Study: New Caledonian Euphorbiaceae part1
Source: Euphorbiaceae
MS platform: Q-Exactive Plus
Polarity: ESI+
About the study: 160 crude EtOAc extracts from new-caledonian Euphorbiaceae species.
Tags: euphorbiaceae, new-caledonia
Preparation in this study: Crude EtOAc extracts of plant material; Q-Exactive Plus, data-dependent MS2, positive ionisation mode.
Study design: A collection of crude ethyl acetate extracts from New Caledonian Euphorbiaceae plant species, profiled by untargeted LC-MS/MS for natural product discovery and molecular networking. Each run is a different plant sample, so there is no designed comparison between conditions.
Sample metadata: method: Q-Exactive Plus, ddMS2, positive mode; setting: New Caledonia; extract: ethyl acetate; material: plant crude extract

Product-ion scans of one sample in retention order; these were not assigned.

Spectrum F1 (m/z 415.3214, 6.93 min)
81.0704/30,93.0703/23,95.0860/52,105.0702/15,107.0859/39,109.1016/42,119.0858/25,121.1014/42,133.1012/43,135.1169/100,145.1013/20,147.1169/33,149.1325/26,159.1169/29,161.1327/23,163.1116/18,177.1274/58,187.1483/18,189.1640/15,195.1381/53,201.1639/26,203.1797/15

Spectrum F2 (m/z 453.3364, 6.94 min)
64.0893/44,81.0704/60,93.0703/35,95.0860/100,107.0860/69,109.1014/63,119.0856/49,121.1014/71,123.1172/50,133.1014/55,135.1171/46,145.1017/34,147.1169/30,149.1326/40,159.1171/38,161.1326/37,165.1282/33,173.1325/48,175.1484/40,187.1485/52,189.1639/38,213.1633/32

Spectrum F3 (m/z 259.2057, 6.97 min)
69.0705/28,71.0498/22,85.0652/25,95.0859/21,105.0701/15,107.0858/15,109.1014/16,119.0857/39,123.1169/23,133.1012/27,145.1012/28,147.1169/16,157.1012/14,159.1168/39,161.1324/25,171.1167/19,173.1325/14,175.1481/100,185.1324/21,201.1637/34,241.1950/16,259.2057/41

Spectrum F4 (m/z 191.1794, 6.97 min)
55.0549/7,57.0705/4,69.0705/26,81.0704/10,83.0860/13,93.0703/21,95.0859/62,97.1015/11,107.0858/38,109.1015/31,121.1014/68,122.1046/4,123.1169/5,133.1015/5,135.0808/4,135.1169/63,136.1199/3,147.1172/4,149.1325/16,163.1481/4,173.1329/5,191.1794/100

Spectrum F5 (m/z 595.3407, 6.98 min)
245.0472/7,261.0786/12,262.0852/21,263.0927/6,280.0960/21,281.1044/11,294.0755/49,432.1946/5,436.2254/7,447.2199/8,449.2344/37,450.2426/14,451.2500/28,463.2524/11,465.2660/56,466.2700/7,467.2819/100,468.2848/15,491.2541/10,511.2730/14,529.2814/6,531.2961/21

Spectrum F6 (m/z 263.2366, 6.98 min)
55.0548/13,57.0705/14,67.0548/73,69.0704/21,79.0546/14,81.0703/100,83.0859/21,93.0702/25,95.0858/95,97.1014/10,107.0856/19,109.1013/56,119.0856/14,121.1012/24,123.1168/24,133.1011/18,135.1166/14,147.1166/15,149.1322/10,161.1322/14,245.2260/18,263.2363/21

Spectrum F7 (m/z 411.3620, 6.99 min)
81.0703/41,93.0702/27,95.0859/100,105.0701/13,107.0857/67,109.1014/49,119.0857/25,121.1013/59,123.1169/22,133.1012/19,135.1168/37,147.1168/20,149.1324/47,161.1323/29,163.1480/82,175.1479/30,177.1637/26,187.1478/16,189.1636/42,191.1794/16,203.1793/30,411.3628/12

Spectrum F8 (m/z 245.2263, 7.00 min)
67.0548/39,69.0705/27,79.0547/27,81.0704/62,91.0546/33,93.0703/51,95.0859/73,105.0701/30,107.0858/45,109.1014/33,119.0857/45,121.1013/72,123.1170/18,133.1012/81,135.1168/35,147.1168/62,149.1325/33,161.1324/91,163.1481/49,175.1481/59,189.1637/23,245.2263/100

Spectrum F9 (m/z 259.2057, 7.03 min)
69.0705/33,71.0498/21,85.0653/22,95.0859/24,105.0701/16,107.0858/21,109.1015/18,119.0857/42,123.1170/23,133.1013/31,145.1012/31,147.1164/14,159.1168/41,161.1326/28,171.1169/18,173.1324/17,175.1482/100,185.1324/22,201.1637/45,203.1431/15,241.1949/15,259.2057/47

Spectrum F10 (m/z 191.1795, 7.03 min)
55.0549/7,67.0549/4,69.0705/26,79.0547/5,81.0704/13,83.0861/18,93.0703/21,95.0860/72,96.0892/4,97.1017/11,107.0859/42,109.1015/41,111.1170/3,121.1014/83,122.1048/3,123.1171/7,133.1014/4,135.0806/4,135.1169/64,147.1169/3,149.1325/16,191.1795/100

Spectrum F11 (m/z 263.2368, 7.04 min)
57.0706/13,67.0548/67,69.0705/25,79.0547/13,81.0703/100,83.0859/19,93.0703/24,95.0859/88,97.1015/11,107.0858/25,109.1014/53,119.0855/13,121.1013/25,123.1170/21,133.1011/17,135.1170/16,147.1170/17,149.1324/12,161.1321/12,163.1481/11,245.2266/15,263.2363/15

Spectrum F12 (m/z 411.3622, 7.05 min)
69.0704/14,81.0704/41,93.0703/26,95.0859/100,105.0703/14,107.0858/62,109.1014/53,119.0857/29,121.1013/58,123.1170/22,133.1012/22,135.1169/39,147.1167/24,149.1324/48,161.1324/27,163.1481/82,175.1480/28,177.1638/22,187.1479/17,189.1637/43,191.1794/16,203.1793/28

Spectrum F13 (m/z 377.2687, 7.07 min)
55.0549/25,67.0548/67,69.0705/31,79.0547/66,81.0704/100,89.0601/36,91.0546/28,93.0703/99,95.0859/87,105.0702/30,107.0858/66,109.1014/39,119.0856/33,121.1013/73,131.0856/26,133.1012/31,135.1168/58,145.1011/26,147.1167/26,149.1323/34,159.1168/22,261.2210/26

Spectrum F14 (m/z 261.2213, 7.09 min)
67.0548/47,69.0706/20,79.0548/56,81.0704/76,93.0703/100,95.0859/69,105.0702/23,107.0858/74,109.1014/31,119.0857/28,121.1013/84,131.0858/20,133.1012/28,135.1169/62,145.1011/21,147.1169/25,149.1325/32,159.1163/19,161.1326/17,173.1325/18,243.2107/27,261.2213/43

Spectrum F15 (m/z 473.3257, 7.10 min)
67.0548/66,69.0704/40,79.0547/47,81.0703/81,83.0859/23,91.0546/34,93.0702/86,95.0858/100,105.0702/31,107.0857/48,109.1014/51,119.0857/45,121.1012/54,123.1170/25,131.0857/30,133.1010/39,135.1168/38,145.1013/28,147.1167/34,159.1167/31,173.1324/24,381.2787/30

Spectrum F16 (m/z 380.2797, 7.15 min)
55.0548/6,67.0547/9,69.0704/9,79.0547/10,81.0703/16,93.0702/13,95.0858/21,105.0701/100,107.0857/15,109.1012/12,119.0856/8,121.1011/18,133.1010/9,135.1167/11,145.1012/8,147.1168/10,149.1325/9,159.1169/8,161.1325/7,173.1326/7,175.1480/6,189.0058/8

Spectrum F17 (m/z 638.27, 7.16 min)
81.0703/4,458.2072/4,471.2224/3,472.2312/4,473.1921/7,474.1981/4,486.2041/6,487.2083/7,499.2123/14,500.2188/10,503.2524/4,517.2222/6,518.2288/5,527.2090/5,528.2137/3,531.2397/20,532.2428/12,559.2338/100,560.2369/75,561.2409/8,587.2289/21,588.2314/16

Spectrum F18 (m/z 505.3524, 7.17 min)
55.0549/36,67.0548/46,69.0341/10,69.0705/16,79.0546/38,81.0703/46,83.0859/39,91.0545/14,93.0702/50,95.0858/35,97.1014/100,105.0700/13,107.0857/49,109.1013/19,119.0855/12,121.1011/24,125.0961/92,133.1012/12,135.1166/17,149.1325/12,189.1117/17,227.1275/10

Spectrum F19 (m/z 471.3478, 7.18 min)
81.0704/22,93.0703/13,95.0859/34,107.0860/20,109.1013/29,119.0857/12,121.1014/22,123.1167/20,133.1013/13,135.1169/21,137.1323/11,147.1170/13,149.1321/14,161.1326/11,229.1588/15,383.3308/71,384.3336/11,425.3413/43,435.3270/16,453.3364/100,454.3395/21,471.3455/61

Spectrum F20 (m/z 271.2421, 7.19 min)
69.0705/32,81.0703/46,95.0858/58,105.0701/27,107.0857/47,109.1014/63,119.0856/44,121.1012/49,123.1169/38,133.1010/34,135.1167/28,145.1011/36,147.1167/47,149.1322/28,159.1167/52,161.1323/44,173.1323/33,175.1478/35,187.1479/33,201.1636/54,215.1794/47,271.2416/100

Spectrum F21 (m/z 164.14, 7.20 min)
55.9350/1,71.9298/1,72.9377/20,81.0702/1,89.9403/1,90.9481/8,93.0699/1,95.0495/1,95.0857/1,99.9482/2,107.0858/4,108.9587/1,113.9638/77,114.9671/1,115.9431/2,121.1011/2,131.9742/19,133.9536/2,135.1043/1,140.9845/2,154.9900/2,164.1433/100

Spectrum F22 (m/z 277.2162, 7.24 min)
55.0548/21,57.0704/12,67.0548/38,69.0703/20,79.0546/50,81.0703/66,83.0859/22,91.0545/17,93.0701/100,95.0857/54,105.0699/19,107.0857/78,109.1013/35,119.0855/20,121.1012/75,123.1167/12,133.1012/24,135.1166/69,137.0595/17,147.1167/25,149.1320/37,277.2155/20

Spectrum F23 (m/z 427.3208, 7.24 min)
64.0159/13,69.0704/15,81.0703/18,83.0858/8,93.0703/11,95.0858/32,107.0856/18,109.1014/20,119.0857/8,121.1010/17,123.1166/15,135.1166/16,137.1319/9,147.1169/9,149.1320/10,243.1740/15,273.2201/18,339.2677/8,340.2747/19,381.3147/100,382.3180/16,427.3198/35

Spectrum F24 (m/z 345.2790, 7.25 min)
55.0548/25,67.0548/50,69.0704/100,79.0546/26,81.0704/87,91.0545/30,93.0702/75,95.0858/91,105.0700/62,107.0858/62,109.1013/51,119.0856/76,121.1013/63,133.1012/84,135.1167/55,145.1012/29,147.1168/61,149.1321/32,159.1166/33,161.1322/46,175.1481/38,345.2797/31

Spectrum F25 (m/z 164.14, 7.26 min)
55.9351/1,71.9299/1,72.9377/22,81.0704/2,89.9402/1,90.9481/9,95.0860/2,99.9483/2,107.0859/3,108.9586/1,109.1014/1,113.9639/83,114.9657/1,115.9430/2,121.1014/2,131.9743/21,133.9533/2,135.1042/1,135.1169/1,140.9842/3,154.9902/2,164.1433/100

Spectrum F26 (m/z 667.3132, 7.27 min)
69.0706/1,81.0705/4,93.0706/2,95.0862/1,107.0860/1,109.1017/3,121.1015/1,459.2163/4,460.2259/6,461.2341/8,473.2359/5,487.2508/5,515.2449/3,533.2560/6,535.2719/1,547.2722/1,575.2654/4,593.2753/5,607.2923/100,608.2953/19,635.2899/4,667.3134/36

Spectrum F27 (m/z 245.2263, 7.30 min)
69.0704/17,81.0703/24,83.0860/15,93.0702/11,95.0858/38,105.0701/11,107.0857/29,109.1013/38,119.0855/18,121.1012/31,123.1168/30,133.1011/16,135.1167/31,137.1323/17,147.1167/19,149.1323/37,161.1323/30,163.1479/42,175.1480/47,189.1636/53,203.1792/24,245.2261/100

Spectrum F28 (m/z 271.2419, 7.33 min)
57.0705/22,69.0704/21,81.0703/42,93.0702/19,95.0859/55,105.0701/51,107.0858/29,109.1013/41,119.0856/35,121.1013/26,123.1169/24,133.1011/28,135.1168/33,137.1324/23,147.1167/26,149.1323/25,161.1323/25,175.1479/30,187.1481/23,201.1636/25,215.1792/35,271.2417/100

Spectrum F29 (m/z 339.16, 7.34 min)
132.9955/14,144.9957/15,155.0162/12,156.9958/12,159.0114/22,167.0160/14,169.0319/16,171.0111/22,172.9904/23,173.0267/18,174.9899/12,176.9853/55,183.0470/11,185.0262/16,187.0060/39,189.0056/21,191.0008/100,201.0218/16,203.0009/14,205.0166/25,227.0371/18,241.0531/10

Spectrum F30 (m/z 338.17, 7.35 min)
131.0003/16,143.0003/17,153.0210/12,155.0003/12,157.0159/24,165.0210/15,167.0366/20,169.0160/25,170.9954/27,171.0315/19,174.9901/58,176.9855/15,183.0317/17,185.0110/42,187.0065/12,189.0057/100,191.0008/32,199.0266/19,201.0056/13,203.0211/27,211.0259/13,225.0418/20

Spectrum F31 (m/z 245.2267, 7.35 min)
57.0706/18,67.0548/20,69.0704/20,81.0704/42,93.0703/25,95.0859/54,105.0701/28,107.0858/32,109.1014/37,119.0857/42,121.1013/44,123.1169/25,133.1012/50,135.1167/33,147.1167/47,149.1325/31,161.1324/48,163.1482/37,175.1480/51,189.1637/44,203.1794/20,245.2262/100

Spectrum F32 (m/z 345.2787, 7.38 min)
67.0548/52,69.0704/47,79.0547/25,81.0703/93,91.0545/25,93.0702/54,95.0858/100,105.0701/71,107.0857/49,109.1013/64,119.0856/82,121.1012/45,123.1168/32,133.1011/76,135.1167/29,145.1011/31,147.1166/69,159.1166/26,161.1322/55,175.1480/31,189.1637/23,345.2781/46

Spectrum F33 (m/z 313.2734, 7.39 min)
55.0549/9,57.0342/29,57.0706/100,58.0739/3,67.0548/13,69.0704/16,71.0861/75,81.0704/24,83.0860/18,85.1016/42,89.0601/6,90.0554/2,93.0702/2,95.0859/35,97.1015/10,103.0756/5,109.1013/16,117.0909/2,121.1011/2,123.1168/6,257.2485/3,313.2742/12

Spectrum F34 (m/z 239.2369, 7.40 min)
53.0028/2,55.0549/17,57.0705/100,58.0738/3,67.0548/34,69.0704/21,71.0860/63,72.0894/2,79.0547/2,81.0703/43,82.0736/1,83.0859/26,85.0652/3,85.1015/26,89.0601/5,95.0858/62,96.0892/3,97.1014/11,99.0806/3,109.1013/20,123.1166/4,164.9847/2

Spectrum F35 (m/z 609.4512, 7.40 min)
55.0549/34,67.0548/79,69.0704/41,79.0547/46,81.0703/100,83.0858/35,93.0702/59,95.0858/89,105.0702/33,107.0857/52,109.1012/54,119.0857/47,121.1012/47,131.0855/42,133.1011/44,145.1010/49,147.1166/34,157.1010/41,159.1165/36,171.1165/42,183.1167/41,197.1321/35

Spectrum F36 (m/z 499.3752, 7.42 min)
55.0549/3,81.0702/5,93.0701/4,95.0859/2,107.0857/3,109.1010/4,126.0653/2,131.0844/2,133.1012/3,193.1199/7,194.1273/14,245.1503/2,261.1815/8,262.1902/3,329.2437/7,347.2550/8,399.2862/100,400.2923/15,467.3494/60,468.3506/15,499.3742/48

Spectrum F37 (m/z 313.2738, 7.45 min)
55.0549/8,57.0341/31,57.0705/100,67.0548/14,69.0704/17,71.0860/70,81.0703/26,83.0859/19,85.1015/42,89.0602/7,90.0552/6,93.0703/6,95.0857/38,97.1013/10,103.0756/5,107.0857/4,109.1013/21,119.0851/4,121.1013/4,123.1167/7,147.1164/4,313.2757/10

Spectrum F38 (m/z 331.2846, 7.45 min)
57.0705/73,63.9270/21,63.9309/17,67.0548/26,69.0703/30,71.0860/58,81.0702/62,83.0859/27,85.1014/32,93.0701/35,95.0858/100,107.0856/39,109.1012/54,119.0854/28,121.1012/31,123.1168/30,133.1013/24,135.1167/23,137.1322/35,147.1164/23,149.1326/25,161.1320/17

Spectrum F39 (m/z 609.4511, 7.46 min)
63.9369/52,67.0548/67,69.0705/46,79.0546/43,81.0703/100,93.0702/64,95.0858/97,105.0701/40,107.0858/61,109.1015/53,119.0856/57,121.1012/49,133.1010/42,145.1010/56,157.1007/52,159.1166/54,169.1013/47,171.1166/54,183.1167/54,185.1324/52,197.1323/55,609.4514/42

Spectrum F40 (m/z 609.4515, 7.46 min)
67.0548/73,69.0704/48,79.0547/46,81.0703/100,93.0702/65,95.0859/100,105.0701/40,107.0857/57,109.1014/52,119.0856/49,121.1013/52,131.0854/39,133.1011/47,135.1167/37,145.1010/56,157.1009/44,159.1167/53,169.1011/36,171.1167/45,183.1168/46,185.1324/42,197.1323/43

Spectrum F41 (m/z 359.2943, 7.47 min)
55.0549/100,63.8845/6,67.0548/5,69.0704/4,79.0546/7,81.0703/11,83.0860/46,93.0702/14,95.0858/8,105.0701/4,107.0857/13,109.1014/5,119.0856/6,121.1013/13,131.0860/2,133.1013/7,135.1167/14,147.1168/5,149.1322/9,159.1161/3,161.1324/3,163.1483/2

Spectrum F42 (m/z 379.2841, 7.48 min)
55.0550/16,57.0706/7,67.0549/75,69.0705/25,79.0547/18,81.0704/100,83.0861/20,91.0547/12,93.0703/21,95.0860/83,97.1016/11,105.0702/9,107.0859/19,109.1015/45,119.0857/9,121.1014/17,123.1170/20,133.1014/12,135.1170/9,137.1322/6,147.1167/9,161.1324/6

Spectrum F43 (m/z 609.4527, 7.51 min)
67.0549/70,69.0707/54,79.0547/43,81.0704/84,83.0860/42,93.0704/64,95.0860/100,107.0860/67,109.1015/55,119.0859/47,121.1013/43,131.0857/42,133.1014/43,145.1012/49,157.1012/44,159.1169/58,169.1014/43,171.1168/57,183.1165/53,185.1329/45,197.1326/45,609.4546/43

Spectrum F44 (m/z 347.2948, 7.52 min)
55.0550/18,67.0549/33,69.0705/23,71.0862/37,79.0547/44,81.0704/57,83.0861/13,93.0703/100,95.0860/67,105.0702/19,107.0859/88,109.1016/39,119.0859/24,121.1014/83,123.1171/15,133.1012/26,135.1169/94,147.1169/26,149.1325/67,161.1325/20,163.1482/20,277.2164/16

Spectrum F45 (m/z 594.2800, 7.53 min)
431.1852/2,433.2400/3,447.2169/5,448.2169/2,459.2177/3,460.2253/14,461.2321/16,462.2372/8,473.2360/3,487.2501/2,492.2567/4,493.2580/3,505.2212/8,506.2230/4,519.2338/2,533.2559/100,534.2588/61,535.2628/6,564.2372/4,565.2786/3,575.2683/2,594.2800/54

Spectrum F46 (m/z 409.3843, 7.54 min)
69.0706/21,81.0706/46,93.0705/17,95.0861/100,107.0861/31,109.1017/93,119.0860/15,121.1016/51,123.1172/43,133.1016/17,135.1171/32,137.1328/48,147.1172/18,149.1328/37,161.1328/21,163.1485/34,177.1641/17,189.1640/20,191.1799/19,203.1800/21,257.2269/19,409.3852/18

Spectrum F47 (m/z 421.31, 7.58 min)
64.0963/4,69.0706/5,81.0705/7,93.0705/5,95.0861/12,107.0860/8,109.1017/13,119.0860/4,121.1016/7,123.1172/5,133.1013/6,135.1173/6,147.1170/5,149.1330/5,171.1172/7,175.1121/5,189.1279/10,217.1227/28,283.1692/14,325.2531/6,403.2961/5,421.3092/100

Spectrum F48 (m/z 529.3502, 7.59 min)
64.0120/70,67.0549/65,69.0705/31,79.0547/41,81.0704/100,83.0860/20,91.0547/23,93.0704/77,95.0860/83,105.0701/33,107.0859/62,109.1016/49,119.0859/41,121.1015/38,131.0855/25,133.1015/22,135.1168/21,145.1015/27,147.1167/27,159.1169/32,195.0997/49,529.3469/74

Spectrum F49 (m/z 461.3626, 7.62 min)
57.0705/69,69.0705/94,71.0860/76,81.0703/91,83.0860/46,85.1014/42,93.0702/53,95.0858/100,97.1015/49,105.0699/37,107.0492/66,107.0858/64,109.1013/71,119.0854/40,121.1012/59,123.1170/46,133.1011/49,135.1167/52,145.1011/38,147.1163/42,149.1321/36,189.0912/38

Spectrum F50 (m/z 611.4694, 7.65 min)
55.0550/37,67.0550/73,69.0706/49,79.0548/41,81.0705/100,83.0861/35,93.0704/67,95.0861/82,105.0703/39,107.0860/53,109.1016/55,119.0859/49,121.1015/49,131.0858/42,133.1014/43,135.1171/32,145.1013/52,147.1169/34,157.1014/32,159.1170/51,171.1171/38,185.1327/36

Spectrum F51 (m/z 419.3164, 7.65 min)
55.0549/5,67.0550/19,69.0706/5,79.0548/12,81.0705/100,93.0704/10,95.0861/97,97.0654/12,99.0811/8,105.0704/7,107.0859/9,109.1016/14,119.0860/4,121.1013/9,123.0807/52,123.1169/10,131.0860/4,133.1017/4,135.1169/6,141.0912/7,145.1013/4,147.1165/4

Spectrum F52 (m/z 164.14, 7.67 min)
55.9350/1,71.9299/1,72.9377/19,81.0703/1,89.9402/1,90.9481/7,93.0704/1,95.0860/1,99.9483/2,107.0859/2,107.9508/1,113.9639/68,114.9669/1,115.9431/2,121.1014/1,122.0715/1,131.9743/17,133.9537/1,135.1041/1,140.9841/1,154.9901/2,164.1433/100

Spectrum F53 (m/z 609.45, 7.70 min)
55.0549/33,67.0548/84,69.0704/43,79.0547/64,81.0703/100,91.0546/37,93.0702/87,95.0858/85,105.0700/50,107.0857/79,109.1013/52,119.0855/42,121.1014/57,131.0855/45,133.1012/63,135.1168/34,145.1009/90,147.1164/46,159.1167/52,171.1169/32,173.1320/28,333.2033/49

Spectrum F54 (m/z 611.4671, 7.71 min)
55.0550/42,67.0549/79,69.0705/45,79.0548/55,81.0705/100,83.0861/39,93.0704/76,95.0860/93,105.0702/50,107.0859/53,109.1014/50,119.0858/52,121.1014/60,131.0857/47,133.1014/47,135.1168/43,145.1013/59,147.1168/44,157.1014/39,159.1170/56,171.1170/53,185.1330/37

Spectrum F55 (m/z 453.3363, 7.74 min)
69.0705/28,81.0705/40,93.0702/20,95.0859/74,107.0858/40,109.1015/59,119.0857/42,121.1013/47,123.1170/25,133.1012/35,135.1168/35,137.1329/28,147.1168/29,149.1324/22,161.1321/21,173.1328/22,175.1479/19,203.1792/52,297.1849/19,367.2657/20,435.3257/35,453.3351/100

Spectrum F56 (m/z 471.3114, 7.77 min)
67.0549/50,79.0548/64,81.0705/75,91.0547/44,93.0704/90,95.0859/63,105.0703/42,107.0859/42,119.0858/51,121.1014/44,133.1013/52,143.0856/40,145.1014/47,157.1010/41,159.1172/45,169.1013/44,171.1168/58,183.1167/43,185.1326/49,195.1174/40,379.2635/100,471.3077/48

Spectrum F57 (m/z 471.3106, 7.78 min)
67.0548/65,79.0547/78,81.0703/88,91.0546/57,93.0702/100,95.0858/83,105.0701/60,107.0858/57,119.0855/50,121.1011/53,131.0854/52,133.1010/54,143.0852/53,145.1010/67,157.1009/47,159.1168/46,169.1010/54,171.1165/62,183.1166/52,185.1322/50,379.2632/85,380.2659/46

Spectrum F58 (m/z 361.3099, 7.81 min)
57.0707/31,67.0549/40,69.0707/18,79.0549/47,81.0705/58,83.0861/13,85.1017/15,93.0704/98,95.0861/53,105.0705/20,107.0860/85,109.1017/25,119.0860/26,121.1015/93,131.0855/14,133.1015/27,135.1170/100,147.1171/20,149.1326/67,161.1324/24,163.1480/25,277.2159/16

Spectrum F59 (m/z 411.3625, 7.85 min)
69.0706/20,81.0704/62,83.0861/13,85.0654/16,93.0703/19,95.0860/100,105.0705/12,107.0859/25,109.1015/50,119.0856/14,121.1014/37,123.1170/33,133.1014/18,135.1169/30,137.1325/73,147.1171/17,149.1325/31,159.1168/14,161.1326/14,163.1483/18,175.1484/14,191.1793/18

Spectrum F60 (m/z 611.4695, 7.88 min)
67.0548/60,69.0704/32,79.0547/38,81.0703/83,83.0859/24,91.0546/30,93.0702/59,95.0858/91,105.0700/33,107.0857/50,109.1013/43,119.0856/45,121.1012/49,131.0854/29,133.1011/46,135.1167/40,145.1011/38,147.1165/41,159.1166/41,161.1322/28,173.1324/30,283.2628/100
